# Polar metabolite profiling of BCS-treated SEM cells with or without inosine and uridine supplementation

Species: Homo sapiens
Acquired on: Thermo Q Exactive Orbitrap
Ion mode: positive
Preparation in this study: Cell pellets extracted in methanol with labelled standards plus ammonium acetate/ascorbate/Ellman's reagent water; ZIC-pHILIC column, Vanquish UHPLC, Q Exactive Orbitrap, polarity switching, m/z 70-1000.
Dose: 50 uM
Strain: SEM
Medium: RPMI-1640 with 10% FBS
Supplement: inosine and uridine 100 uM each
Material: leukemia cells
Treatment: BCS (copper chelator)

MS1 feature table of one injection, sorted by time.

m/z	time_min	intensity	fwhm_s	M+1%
658.509	5.88	6.3e4	14	-
132.138	5.90	2.4e5	10	-
544.015	5.90	2.2e5	10	-
466.907	5.90	1.7e5	14	-
172.116	5.90	7.5e4	9	-
438.220	5.90	7.2e4	12	-
410.940	5.90	6.3e4	16	-
121.081	5.92	5.8e5	33	-
128.143	5.92	3.7e5	12	-
428.083	5.92	2.0e5	10	-
168.065	5.92	8.0e4	40	-
404.118	5.92	6.7e4	9	-
469.399	5.92	6.1e4	10	-
817.932	5.94	4.6e5	37	-
118.122	5.94	3.2e5	5	-
188.128	5.94	1.2e5	52	-
400.305	5.94	1.0e5	81	-
199.001	5.94	7.3e4	10	-
403.118	5.94	6.5e4	8	-
117.068	5.96	6.5e5	28	-
242.222	5.96	1.6e5	18	-
512.042	5.96	1.5e5	16	-
496.938	5.96	1.3e5	27	-
90.659	5.96	9.4e4	8	-
171.185	5.96	6.8e4	13	-
831.909	5.96	6.2e4	9	-
502.392	5.96	5.9e4	7	-
90.547	5.98	2.9e5	35	-
421.959	5.98	2.0e5	28	-
518.369	5.98	1.4e5	23	-
81.045	5.98	1.3e5	88	-
122.089	5.98	1.1e5	16	-
261.130	5.98	9.3e4	50	-
166.052	5.98	9.0e4	9	-
122.120	5.98	7.5e4	10	-
237.163	5.98	6.4e4	5	-
116.036	6.00	7.7e5	3	-
157.097	6.00	2.7e5	29	-
116.106	6.00	2.2e5	12	-
818.929	6.00	2.0e5	28	-
